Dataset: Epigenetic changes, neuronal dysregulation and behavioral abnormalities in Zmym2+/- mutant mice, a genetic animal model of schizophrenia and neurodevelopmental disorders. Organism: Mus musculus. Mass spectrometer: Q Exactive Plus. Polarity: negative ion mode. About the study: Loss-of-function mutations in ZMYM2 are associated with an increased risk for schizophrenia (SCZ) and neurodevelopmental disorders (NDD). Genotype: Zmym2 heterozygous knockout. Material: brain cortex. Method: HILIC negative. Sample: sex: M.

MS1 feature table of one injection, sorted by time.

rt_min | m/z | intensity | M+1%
13.72 | 89.024 | 1.2e6 | 4
13.74 | 73.029 | 2.1e5 | -
13.74 | 172.951 | 2.1e5 | -
13.74 | 122.976 | 4.1e5 | 3
13.76 | 76.970 | 1.4e6 | -
13.76 | 73.029 | 2.2e5 | -
13.76 | 172.951 | 1.9e5 | -
13.77 | 89.024 | 1.2e6 | -
13.78 | 76.970 | 1.3e6 | -
13.78 | 122.976 | 5.4e5 | -
13.80 | 122.976 | 6.3e5 | -
13.80 | 172.991 | 5.2e5 | -
13.80 | 73.029 | 2.1e5 | -
13.81 | 172.951 | 2.3e5 | -
13.82 | 313.931 | 2.1e5 | -
13.83 | 140.986 | 2.9e5 | -
13.83 | 96.960 | 2.4e5 | -
13.83 | 78.959 | 1.6e5 | -
13.83 | 96.970 | 1.5e5 | -
13.84 | 136.937 | 3.1e5 | -
13.84 | 391.909 | 1.4e5 | -
13.86 | 172.951 | 2.4e5 | -
13.86 | 172.952 | 2.4e5 | -
13.87 | 172.964 | 2.3e5 | -
13.87 | 177.040 | 1.3e5 | -
13.87 | 89.024 | 1.1e6 | -
13.88 | 96.960 | 2.4e5 | -
13.88 | 136.991 | 1.3e5 | -
13.88 | 163.986 | 5.1e5 | -
13.89 | 122.976 | 7.9e5 | -
13.89 | 330.998 | 1.5e5 | -
13.90 | 174.962 | 4.8e5 | -
13.90 | 136.937 | 4.7e5 | -
13.92 | 241.980 | 3.6e5 | 20
13.93 | 122.976 | 9.2e5 | -
13.93 | 96.960 | 2.6e5 | -
13.93 | 73.029 | 2.4e5 | -
13.93 | 172.737 | 1.5e5 | -
13.93 | 78.959 | 1.5e5 | -
13.93 | 96.970 | 1.4e5 | -
13.93 | 175.955 | 1.3e5 | -
13.95 | 89.024 | 1.1e6 | -
13.95 | 122.976 | 1.0e6 | -
13.96 | 140.986 | 3.0e5 | -
13.98 | 172.951 | 2.4e5 | -
13.98 | 73.029 | 2.5e5 | -
13.98 | 172.951 | 1.8e5 | -
13.99 | 122.976 | 1.0e6 | -
13.99 | 96.970 | 1.4e5 | -
13.99 | 89.024 | 9.4e5 | -
13.99 | 130.087 | 1.7e5 | -
14.01 | 136.937 | 3.0e5 | -
14.05 | 89.024 | 1.0e6 | -
14.06 | 73.029 | 2.6e5 | -
14.06 | 96.970 | 1.2e5 | -
14.07 | 96.960 | 2.4e5 | -
14.08 | 122.976 | 1.1e6 | -
14.08 | 73.030 | 2.5e5 | -
14.09 | 89.024 | 9.2e5 | -
14.10 | 122.976 | 1.1e6 | -
14.10 | 96.960 | 2.1e5 | -
14.10 | 156.944 | 1.4e6 | -
14.13 | 73.030 | 2.5e5 | -
14.13 | 95.980 | 1.3e5 | -
14.13 | 122.976 | 1.3e6 | -
14.13 | 136.937 | 2.8e5 | -
14.14 | 89.024 | 9.0e5 | -
14.14 | 96.960 | 2.1e5 | -
14.15 | 73.030 | 2.4e5 | -
14.16 | 122.976 | 1.3e6 | -
14.16 | 136.937 | 2.8e5 | -
14.16 | 95.980 | 1.3e5 | -
14.16 | 118.041 | 2.2e5 | -
14.16 | 172.964 | 1.7e5 | -
14.17 | 172.950 | 2.1e5 | -
14.17 | 172.966 | 2.3e5 | -
14.18 | 96.960 | 1.8e5 | -
14.19 | 73.030 | 2.6e5 | -
14.20 | 122.976 | 1.4e6 | -
14.20 | 172.964 | 1.8e5 | -
14.22 | 140.986 | 2.5e5 | -
14.22 | 122.976 | 1.5e6 | -
14.22 | 434.300 | 2.0e5 | -
14.23 | 89.024 | 8.3e5 | -
14.24 | 279.996 | 6.9e5 | 30
14.24 | 172.951 | 2.2e5 | -
14.24 | 449.292 | 1.9e5 | -
14.24 | 180.981 | 1.1e6 | -
14.24 | 405.012 | 4.5e5 | -
14.24 | 73.030 | 2.5e5 | -
14.25 | 130.087 | 1.7e5 | -
14.26 | 136.937 | 3.4e5 | -
14.26 | 227.202 | 1.9e5 | 17
14.27 | 265.148 | 4.9e5 | -
14.27 | 122.976 | 1.4e6 | -
14.27 | 95.980 | 1.4e5 | -
14.28 | 77.970 | 1.9e5 | -
14.29 | 511.328 | 2.3e5 | -
14.30 | 73.030 | 2.6e5 | -
14.33 | 79.957 | 1.6e5 | -
